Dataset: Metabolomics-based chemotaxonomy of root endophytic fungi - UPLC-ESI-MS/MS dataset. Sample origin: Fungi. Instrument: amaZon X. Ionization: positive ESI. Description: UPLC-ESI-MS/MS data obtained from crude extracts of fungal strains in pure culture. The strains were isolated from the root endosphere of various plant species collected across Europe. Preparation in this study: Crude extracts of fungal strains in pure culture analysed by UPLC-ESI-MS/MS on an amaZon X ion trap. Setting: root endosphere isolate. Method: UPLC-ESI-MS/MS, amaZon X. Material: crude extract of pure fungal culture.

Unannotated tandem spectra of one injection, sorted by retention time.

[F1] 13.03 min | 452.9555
[281.129] 13, [283.119] 7, [295.117] 34, [309.163] 90, [311.153] 10, [312.358] 99, [325.148] 57, [337.184] 7, [410.169] 15, [411.175] 72, [412.312] 7, [413.222] 100, [431.022] 7, [432.038] 28, [432.698] 33, [433.195] 28, [433.981] 8, [434.201] 10, [435.218] 10, [435.441] 6, [449.778] 8, [450.262] 7

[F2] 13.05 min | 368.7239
[172.116] 15, [196.897] 12, [201.084] 20, [212.991] 15, [216.178] 12, [255.193] 13, [265.022] 23, [281.124] 30, [282.168] 11, [304.960] 19, [324.343] 100, [326.179] 29, [327.066] 28, [331.190] 15, [339.118] 25, [349.181] 25, [349.391] 12, [350.191] 35, [351.195] 95, [352.306] 13, [361.210] 12, [363.084] 14

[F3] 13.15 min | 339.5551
[143.114] 4, [155.122] 4, [163.183] 4, [167.130] 5, [171.063] 8, [177.172] 4, [185.124] 7, [186.198] 5, [195.130] 8, [205.196] 5, [213.085] 8, [223.084] 10, [227.174] 10, [241.210] 6, [251.229] 4, [255.172] 12, [265.246] 5, [269.186] 7, [283.295] 5, [303.263] 44, [321.279] 100, [322.256] 8

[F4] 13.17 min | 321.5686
[109.142] 6, [121.100] 6, [123.045] 13, [124.053] 5, [125.165] 6, [135.179] 11, [137.143] 13, [138.977] 7, [149.072] 8, [151.058] 11, [153.159] 6, [163.061] 7, [177.098] 4, [191.038] 3, [205.133] 6, [219.138] 5, [233.186] 14, [265.226] 4, [290.054] 4, [302.171] 4, [303.249] 100, [304.299] 5

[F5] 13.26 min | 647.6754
[317.239] 37, [318.165] 14, [335.181] 21, [347.195] 14, [385.221] 16, [409.210] 11, [441.274] 42, [442.114] 10, [442.307] 14, [508.447] 13, [509.268] 13, [527.420] 25, [532.284] 10, [591.269] 17, [611.390] 100, [612.319] 18, [613.490] 9, [628.388] 12, [628.976] 10, [629.366] 53, [630.374] 17, [631.377] 28

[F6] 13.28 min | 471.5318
[213.159] 55, [214.037] 37, [216.902] 33, [237.005] 24, [330.084] 38, [357.304] 23, [360.387] 38, [362.961] 33, [383.233] 24, [385.118] 53, [413.281] 26, [415.244] 31, [428.183] 25, [448.737] 28, [449.811] 29, [451.377] 73, [452.359] 63, [453.269] 100, [454.247] 60, [454.689] 31, [455.267] 93, [457.241] 25

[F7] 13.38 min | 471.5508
[247.121] 39, [255.300] 38, [311.125] 39, [313.157] 45, [330.171] 42, [338.866] 39, [341.197] 39, [345.127] 49, [357.205] 43, [359.154] 63, [360.113] 36, [373.290] 37, [399.336] 39, [412.150] 62, [414.110] 56, [415.239] 74, [425.177] 37, [429.212] 34, [443.257] 43, [452.116] 41, [453.289] 100, [455.203] 73

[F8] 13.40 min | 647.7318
[236.990] 5, [238.996] 5, [317.191] 11, [329.101] 15, [347.095] 12, [385.202] 15, [441.294] 51, [442.263] 8, [527.353] 100, [528.375] 40, [535.261] 5, [567.328] 7, [591.317] 21, [592.253] 7, [609.358] 5, [611.334] 13, [612.356] 10, [613.313] 9, [628.506] 4, [629.328] 16, [630.265] 5, [631.369] 13

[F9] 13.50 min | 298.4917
[125.017] 22, [129.014] 42, [134.171] 100, [135.145] 25, [141.972] 30, [157.106] 16, [161.084] 32, [182.199] 35, [186.052] 16, [187.178] 44, [198.116] 22, [211.103] 60, [224.084] 15, [237.084] 24, [238.147] 15, [239.017] 29, [251.147] 28, [257.298] 22, [263.147] 16, [279.150] 23, [280.139] 55, [281.066] 48

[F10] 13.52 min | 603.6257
[265.112] 10, [277.083] 8, [337.262] 12, [441.306] 11, [475.321] 7, [483.340] 100, [484.302] 29, [485.317] 11, [523.284] 42, [524.325] 9, [545.409] 7, [557.023] 11, [558.228] 13, [560.875] 8, [562.085] 8, [568.280] 9, [583.292] 15, [584.293] 17, [585.285] 30, [586.326] 8, [586.841] 7, [601.341] 48

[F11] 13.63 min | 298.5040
[123.022] 29, [143.053] 11, [159.123] 34, [160.021] 8, [172.147] 95, [182.980] 100, [187.053] 22, [193.241] 33, [193.865] 46, [198.085] 38, [199.053] 55, [201.206] 63, [209.178] 27, [213.147] 69, [219.111] 4, [241.302] 8, [255.054] 29, [257.205] 93, [263.082] 22, [268.209] 19, [270.241] 31, [279.226] 56

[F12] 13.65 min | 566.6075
[341.302] 74, [342.283] 18, [343.383] 2, [359.210] 3, [385.773] 5, [386.236] 3, [387.270] 100, [387.741] 42, [388.220] 47, [388.731] 11, [389.222] 5, [415.134] 5, [416.165] 3, [417.194] 3, [433.210] 3, [507.241] 11, [508.198] 2, [509.199] 3

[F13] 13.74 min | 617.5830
[261.959] 38, [307.115] 26, [332.179] 25, [339.391] 37, [386.084] 31, [393.263] 42, [405.366] 28, [439.191] 37, [439.709] 35, [444.147] 31, [449.160] 41, [455.209] 25, [483.399] 25, [499.223] 100, [499.340] 26, [549.803] 29, [570.098] 58, [573.334] 34, [579.405] 33, [598.231] 51, [599.381] 93, [601.415] 68

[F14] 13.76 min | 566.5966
[177.085] 7, [221.088] 4, [283.310] 4, [298.299] 6, [309.271] 5, [312.280] 4, [313.014] 4, [313.323] 9, [327.163] 8, [341.310] 20, [357.140] 9, [387.203] 30, [387.733] 8, [388.242] 10, [463.329] 8, [507.196] 4, [508.309] 4, [531.127] 4, [548.401] 4, [549.361] 5, [550.913] 7, [551.375] 100

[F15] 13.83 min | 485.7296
[198.022] 40, [214.108] 54, [261.095] 50, [313.241] 69, [314.959] 47, [328.897] 41, [337.116] 38, [354.178] 40, [366.089] 38, [385.459] 47, [388.210] 36, [413.472] 59, [425.241] 56, [438.085] 37, [439.220] 71, [449.150] 52, [456.460] 42, [466.337] 48, [467.307] 100, [468.081] 55, [468.367] 85, [472.991] 55

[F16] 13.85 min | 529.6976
[219.112] 38, [238.178] 39, [248.116] 32, [301.219] 31, [342.204] 34, [361.366] 100, [368.996] 33, [393.209] 34, [399.248] 91, [399.437] 57, [405.053] 30, [412.459] 46, [419.928] 57, [449.147] 32, [461.184] 52, [485.414] 31, [492.330] 38, [493.679] 35, [495.403] 48, [501.151] 83, [511.108] 53, [513.304] 30

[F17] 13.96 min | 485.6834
[242.303] 33, [259.127] 29, [305.170] 35, [315.086] 38, [359.116] 65, [371.202] 28, [399.173] 27, [403.111] 40, [405.284] 29, [427.444] 27, [429.089] 50, [429.416] 28, [439.219] 72, [441.212] 32, [442.301] 35, [443.176] 58, [444.999] 34, [445.354] 27, [466.383] 100, [467.313] 86, [468.202] 31, [468.725] 29

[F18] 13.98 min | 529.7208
[290.873] 30, [330.188] 25, [334.171] 28, [349.188] 56, [359.178] 43, [360.282] 84, [417.256] 33, [439.136] 31, [447.283] 32, [458.407] 30, [466.219] 26, [473.367] 51, [482.330] 59, [483.302] 52, [485.204] 49, [486.091] 34, [487.288] 33, [510.286] 79, [511.316] 100, [512.214] 44, [512.424] 82, [513.362] 77

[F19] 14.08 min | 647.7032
[235.030] 6, [291.040] 14, [329.197] 16, [347.176] 20, [385.207] 49, [386.190] 11, [389.197] 9, [423.078] 6, [441.258] 100, [442.262] 33, [443.253] 7, [527.348] 15, [535.222] 8, [591.287] 47, [592.364] 29, [601.174] 5, [603.333] 6, [610.401] 9, [611.291] 5, [613.247] 19, [629.155] 6, [630.416] 6

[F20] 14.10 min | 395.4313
[199.118] 20, [213.052] 15, [227.026] 9, [238.070] 10, [254.117] 17, [255.117] 15, [268.240] 9, [269.132] 27, [283.191] 19, [295.030] 13, [307.166] 15, [311.110] 39, [312.203] 15, [321.234] 11, [325.241] 11, [337.216] 12, [348.185] 9, [354.351] 15, [355.160] 15, [376.312] 31, [377.296] 100, [379.245] 11

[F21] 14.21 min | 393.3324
[149.009] 100, [150.018] 12, [166.997] 28, [167.944] 2, [253.187] 2, [259.862] 5, [260.903] 16, [278.218] 6, [279.069] 46, [279.901] 5, [280.080] 3, [281.132] 61, [282.124] 4, [282.321] 2, [329.116] 2

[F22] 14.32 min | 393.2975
[113.033] 6, [114.069] 3, [149.018] 100, [150.034] 14, [166.983] 28, [196.142] 4, [249.069] 4, [251.121] 3, [259.839] 14, [260.848] 6, [266.053] 3, [267.159] 8, [269.179] 5, [278.700] 12, [279.079] 41, [279.873] 8, [280.069] 8, [281.182] 32, [332.018] 5, [335.105] 5, [375.156] 3, [377.235] 7

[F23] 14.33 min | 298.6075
[131.080] 7, [158.112] 47, [174.927] 18, [193.986] 7, [200.989] 9, [213.115] 14, [223.042] 3, [234.979] 100, [238.147] 68, [243.147] 23, [251.960] 64, [252.834] 85, [254.240] 33, [255.020] 17, [257.022] 57, [263.303] 62, [268.120] 74, [268.275] 30, [269.116] 31, [271.333] 19, [279.267] 11, [280.130] 65

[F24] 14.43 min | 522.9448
[173.084] 2, [268.248] 4, [270.309] 67, [271.293] 15, [276.743] 2, [296.296] 4, [298.312] 100, [299.322] 14, [300.335] 2, [337.241] 2, [463.100] 2, [478.107] 2

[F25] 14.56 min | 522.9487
[270.301] 73, [271.281] 12, [283.146] 5, [297.213] 7, [298.324] 100, [299.340] 12, [315.210] 4, [322.073] 9, [323.164] 7, [349.160] 5, [351.051] 6, [367.207] 4, [423.199] 4, [463.244] 4, [465.357] 14, [475.359] 5, [477.350] 13, [496.303] 5, [503.196] 4, [504.459] 7, [505.400] 10, [521.394] 5

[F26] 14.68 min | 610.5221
[268.935] 11, [269.954] 3, [284.958] 7, [285.929] 3, [355.024] 100, [356.012] 32, [357.037] 11, [371.060] 3

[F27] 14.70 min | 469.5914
[172.038] 27, [214.241] 20, [238.022] 16, [257.060] 20, [271.205] 15, [283.140] 23, [299.709] 16, [325.107] 28, [328.119] 25, [339.272] 18, [369.077] 21, [398.155] 15, [410.427] 17, [413.231] 36, [414.139] 23, [422.984] 16, [425.255] 19, [450.304] 17, [450.916] 28, [451.327] 100, [452.234] 24, [453.211] 17

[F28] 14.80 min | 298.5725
[121.116] 19, [237.083] 16, [268.147] 95, [270.303] 90, [270.971] 21, [279.147] 100

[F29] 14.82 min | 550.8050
[233.042] 3, [287.098] 2, [298.350] 100, [350.137] 3, [379.272] 2, [405.221] 2, [407.241] 2, [419.327] 2, [461.303] 2, [465.284] 3, [531.374] 2, [533.331] 2, [534.208] 3, [534.527] 2, [535.342] 18

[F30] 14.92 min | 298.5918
[112.927] 14, [243.114] 12, [252.120] 36, [253.070] 100, [268.212] 32

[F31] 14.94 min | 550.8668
[213.003] 5, [298.345] 100, [299.311] 22, [300.275] 8, [343.218] 13, [377.194] 8, [395.212] 6, [415.290] 5, [419.219] 12, [425.098] 6, [463.334] 6, [465.203] 8, [490.388] 5, [503.313] 5, [505.268] 9, [505.419] 5, [506.098] 5, [507.261] 10, [531.306] 6, [532.420] 6, [535.291] 18, [535.510] 5

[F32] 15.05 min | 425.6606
[168.923] 9, [239.060] 10, [244.246] 11, [268.196] 9, [298.250] 10, [300.184] 10, [301.144] 27, [356.132] 20, [357.131] 12, [363.189] 8, [365.047] 44, [365.431] 12, [368.272] 8, [379.211] 32, [389.216] 11, [397.121] 9, [406.342] 20, [407.228] 100, [407.419] 35, [408.244] 42, [409.278] 20, [410.209] 11

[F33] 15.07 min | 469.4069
[172.116] 18, [203.163] 11, [259.080] 16, [269.146] 13, [283.126] 30, [313.068] 25, [323.289] 9, [357.030] 18, [369.161] 9, [383.211] 11, [400.170] 10, [401.143] 9, [409.319] 10, [412.075] 16, [413.163] 15, [422.321] 21, [423.310] 17, [427.175] 9, [450.301] 18, [451.275] 100, [452.284] 38, [467.371] 15

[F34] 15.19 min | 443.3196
[171.081] 33, [173.128] 35, [174.967] 42, [261.068] 99, [303.053] 30, [306.827] 46, [311.149] 38, [312.225] 30, [315.120] 66, [339.122] 40, [385.231] 69, [386.283] 50, [391.320] 40, [397.176] 66, [398.239] 40, [399.162] 37, [407.251] 38, [423.237] 29, [425.292] 100, [426.218] 45, [427.225] 82, [441.309] 33

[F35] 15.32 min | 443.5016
[193.045] 24, [247.095] 94, [261.057] 76, [311.240] 47, [314.166] 22, [327.160] 23, [341.256] 29, [359.143] 20, [367.273] 22, [369.154] 24, [382.343] 24, [385.356] 48, [386.229] 19, [395.343] 26, [397.263] 49, [399.085] 39, [423.233] 21, [424.197] 21, [425.253] 100, [426.288] 30, [427.337] 19, [441.298] 76

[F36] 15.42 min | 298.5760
[112.115] 43, [159.928] 38, [177.053] 67, [204.964] 22, [213.147] 96, [243.018] 100, [252.021] 17

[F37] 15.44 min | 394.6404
[134.092] 100, [135.111] 10, [173.091] 4, [199.141] 5, [210.084] 4, [251.092] 6, [252.136] 4, [253.148] 4, [267.157] 5, [268.122] 47, [269.152] 24, [270.141] 6, [281.208] 3, [282.201] 11, [309.232] 6, [322.280] 29, [323.200] 54, [324.209] 6, [325.250] 3, [335.246] 6, [375.254] 5, [377.313] 4

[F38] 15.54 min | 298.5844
[128.960] 14, [174.948] 16, [195.116] 28, [199.116] 39, [212.084] 22, [237.959] 21, [250.972] 100, [251.991] 4, [253.085] 28, [256.233] 10, [270.138] 15, [279.242] 30, [280.271] 9, [281.084] 36

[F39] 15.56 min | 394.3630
[134.136] 10, [185.090] 5, [199.091] 15, [209.047] 4, [211.099] 7, [213.125] 3, [223.161] 3, [227.122] 4, [235.131] 5, [241.118] 3, [251.075] 5, [267.120] 27, [268.149] 100, [269.155] 43, [270.102] 7, [291.228] 6, [297.200] 3, [309.194] 7, [323.257] 8, [335.268] 16, [336.174] 5, [375.261] 5

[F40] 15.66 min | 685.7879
[256.959] 27, [389.241] 47, [399.338] 22, [428.155] 24, [469.211] 45, [502.398] 32, [507.147] 27, [509.695] 38, [515.316] 51, [517.148] 30, [530.241] 36, [579.272] 34, [583.435] 25, [617.209] 63, [621.270] 39, [627.179] 29, [629.241] 26, [641.289] 100, [667.327] 31, [670.491] 56, [683.218] 38, [683.502] 41

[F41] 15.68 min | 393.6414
[134.099] 34, [135.098] 6, [149.037] 8, [165.043] 8, [211.112] 9, [223.147] 6, [227.077] 7, [237.074] 7, [251.093] 11, [267.115] 27, [268.153] 100, [269.149] 37, [283.170] 8, [291.090] 6, [309.150] 8, [322.150] 11, [322.329] 7, [323.283] 12, [333.053] 9, [335.280] 18, [336.258] 8, [375.203] 16

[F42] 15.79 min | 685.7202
[329.093] 9, [343.265] 9, [349.348] 6, [371.209] 22, [372.210] 6, [387.245] 18, [388.288] 6, [405.152] 7, [419.122] 5, [429.230] 100, [430.225] 11, [431.309] 9, [515.307] 6, [597.214] 10, [611.263] 5, [613.370] 6, [615.609] 8, [616.550] 6, [641.429] 6, [648.376] 7, [655.433] 12, [683.361] 33

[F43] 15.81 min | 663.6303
[336.144] 3, [449.277] 3, [481.254] 3, [489.315] 5, [490.360] 2, [495.254] 25, [496.243] 18, [503.336] 2, [543.339] 10, [549.233] 6, [551.277] 83, [552.237] 36, [553.195] 4, [558.295] 2, [607.313] 100, [607.749] 3, [608.283] 32, [644.354] 3, [645.379] 2, [647.312] 3, [661.306] 4, [661.539] 2

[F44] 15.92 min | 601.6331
[257.240] 2, [274.053] 3, [349.146] 100, [350.159] 16, [351.121] 3, [362.991] 2, [415.197] 3, [433.180] 2, [459.408] 14, [460.317] 6, [465.117] 2, [471.377] 4, [487.236] 3, [501.397] 2, [516.084] 2, [522.491] 2, [545.342] 10, [545.471] 2, [546.773] 3, [554.222] 5, [583.364] 5, [599.441] 9

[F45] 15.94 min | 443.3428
[199.077] 28, [227.105] 28, [247.139] 53, [261.042] 100, [271.143] 33, [274.130] 29, [311.162] 46, [323.171] 40, [325.229] 39, [355.203] 29, [367.184] 30, [383.232] 38, [385.201] 72, [386.266] 59, [387.255] 34, [396.271] 38, [397.226] 64, [423.226] 57, [424.297] 53, [425.263] 87, [426.357] 65, [441.341] 65

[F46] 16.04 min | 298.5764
[153.053] 47, [183.120] 20, [195.116] 75, [238.772] 45, [246.178] 44, [252.740] 35, [263.928] 19, [268.068] 100, [270.115] 44, [271.146] 26, [279.052] 22, [282.303] 56

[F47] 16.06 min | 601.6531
[299.091] 6, [349.140] 100, [350.092] 15, [351.135] 4, [415.133] 16, [433.277] 11, [459.354] 41, [460.321] 12, [461.229] 5, [519.310] 5, [531.210] 5, [533.167] 5, [545.237] 6, [545.501] 5, [546.280] 5, [553.333] 12, [564.404] 7, [582.377] 7, [583.286] 10, [585.086] 6, [599.402] 25, [599.541] 5

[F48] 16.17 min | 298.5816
[186.178] 100, [255.114] 23, [281.240] 25

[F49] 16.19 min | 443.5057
[171.052] 40, [199.200] 34, [201.144] 26, [229.119] 22, [261.041] 100, [275.020] 26, [283.240] 32, [304.055] 29, [306.829] 22, [313.275] 35, [380.210] 39, [385.248] 43, [387.302] 22, [396.198] 38, [398.191] 28, [399.195] 55, [400.231] 26, [414.206] 34, [424.214] 41, [425.130] 35, [426.253] 40, [427.222] 75

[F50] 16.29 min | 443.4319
[175.006] 31, [177.168] 28, [244.980] 30, [256.178] 26, [261.134] 100, [283.190] 22, [306.833] 27, [309.254] 26, [313.131] 26, [325.323] 28, [367.286] 24, [368.324] 28, [371.203] 44, [385.254] 62, [387.190] 32, [397.169] 34, [398.375] 22, [399.058] 36, [399.342] 51, [425.322] 71, [427.153] 26, [428.343] 35

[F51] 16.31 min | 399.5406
[146.999] 11, [148.080] 6, [164.045] 9, [199.073] 27, [216.931] 6, [217.116] 6, [223.022] 6, [271.227] 7, [283.192] 8, [285.024] 6, [296.284] 12, [297.254] 6, [299.111] 100, [311.291] 26, [341.302] 23, [343.251] 7, [352.283] 6, [355.394] 6, [380.286] 10, [381.298] 18, [382.428] 7, [397.347] 18

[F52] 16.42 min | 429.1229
[147.111] 13, [188.957] 10, [255.153] 7, [267.058] 7, [299.031] 6, [301.050] 12, [309.279] 46, [310.230] 13, [311.260] 100, [315.019] 11, [323.992] 8, [327.268] 6, [340.215] 7, [343.196] 5, [371.336] 17, [372.268] 9, [373.037] 5, [381.182] 5, [383.243] 7, [384.124] 5, [387.018] 6, [409.243] 10

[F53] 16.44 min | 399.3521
[142.870] 16, [147.071] 24, [199.038] 30, [216.972] 22, [283.175] 20, [285.209] 12, [296.136] 27, [298.246] 11, [299.119] 100, [311.211] 30, [313.114] 9, [315.129] 13, [327.327] 8, [331.138] 18, [341.221] 25, [352.116] 11, [353.184] 19, [354.321] 8, [373.274] 13, [377.305] 8, [379.234] 12, [381.255] 13

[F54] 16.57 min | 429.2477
[147.137] 8, [249.148] 6, [259.136] 8, [259.856] 7, [261.107] 11, [301.073] 19, [309.289] 28, [310.156] 8, [311.308] 100, [312.267] 6, [324.295] 8, [367.165] 15, [371.262] 23, [372.128] 6, [383.187] 13, [393.183] 14, [400.312] 10, [409.242] 21, [409.422] 10, [410.243] 13, [411.213] 13, [412.215] 12

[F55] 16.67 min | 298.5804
[103.126] 8, [200.991] 100, [212.959] 93, [252.053] 87, [253.114] 29, [270.239] 28, [279.204] 17, [280.300] 11

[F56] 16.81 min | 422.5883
[134.129] 23, [135.043] 3, [148.084] 12, [162.053] 3, [195.006] 3, [296.263] 5, [321.082] 4, [322.238] 7, [323.289] 4, [336.257] 100, [337.238] 37, [338.299] 4, [350.319] 10, [351.271] 11, [352.244] 2, [364.336] 3, [377.286] 6

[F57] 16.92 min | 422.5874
[134.115] 8, [148.130] 14, [162.170] 4, [195.029] 2, [296.268] 4, [321.143] 4, [322.248] 5, [323.235] 3, [336.271] 100, [337.295] 24, [338.184] 4, [350.246] 8, [351.246] 9, [352.270] 2, [364.243] 3, [377.219] 6, [378.328] 3

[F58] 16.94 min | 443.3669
[190.034] 23, [203.163] 23, [253.319] 20, [256.209] 23, [261.108] 100, [271.119] 24, [275.171] 24, [306.784] 24, [311.219] 22, [315.160] 22, [341.091] 19, [369.219] 18, [371.219] 21, [373.128] 23, [385.302] 64, [397.148] 20, [399.201] 71, [407.261] 34, [424.280] 41, [425.212] 35, [427.237] 22, [441.369] 81

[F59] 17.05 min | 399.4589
[147.094] 42, [164.147] 16, [199.005] 59, [211.128] 17, [226.990] 19, [260.035] 22, [275.139] 22, [283.148] 31, [286.991] 16, [288.055] 17, [299.140] 100, [300.206] 40, [301.084] 15, [311.314] 73, [312.678] 15, [341.217] 43, [341.415] 22, [343.113] 31, [354.098] 15, [355.080] 15, [380.461] 15, [383.404] 26

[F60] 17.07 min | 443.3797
[216.991] 25, [260.788] 21, [261.038] 100, [271.129] 51, [311.146] 29, [311.334] 28, [315.116] 27, [327.168] 25, [368.200] 22, [382.231] 34, [384.316] 35, [385.233] 98, [386.278] 23, [397.172] 53, [399.301] 45, [416.206] 28, [423.287] 31, [424.486] 21, [425.208] 33, [426.315] 28, [427.165] 21, [441.279] 46

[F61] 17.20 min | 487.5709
[162.971] 22, [247.207] 26, [255.097] 27, [257.169] 22, [264.105] 36, [305.136] 98, [306.111] 24, [315.053] 31, [319.073] 25, [341.241] 23, [372.055] 23, [427.225] 31, [429.290] 100, [430.266] 34, [431.278] 39, [441.201] 38, [443.200] 30, [444.051] 29, [468.383] 39, [469.302] 38, [471.319] 38, [485.342] 49

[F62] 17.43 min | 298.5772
[119.146] 16, [125.116] 59, [183.082] 10, [186.084] 18, [212.955] 4, [237.024] 49, [254.272] 83, [263.272] 32, [268.272] 49, [274.739] 12, [279.179] 100, [280.147] 24

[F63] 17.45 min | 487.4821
[154.036] 11, [177.148] 10, [191.021] 12, [259.155] 12, [264.110] 31, [305.135] 100, [315.083] 23, [367.389] 17, [399.211] 11, [411.655] 11, [425.165] 15, [427.212] 12, [429.297] 60, [430.244] 20, [441.237] 40, [467.375] 15, [468.175] 15, [468.400] 23, [469.218] 21, [469.438] 17, [471.237] 35, [485.338] 71
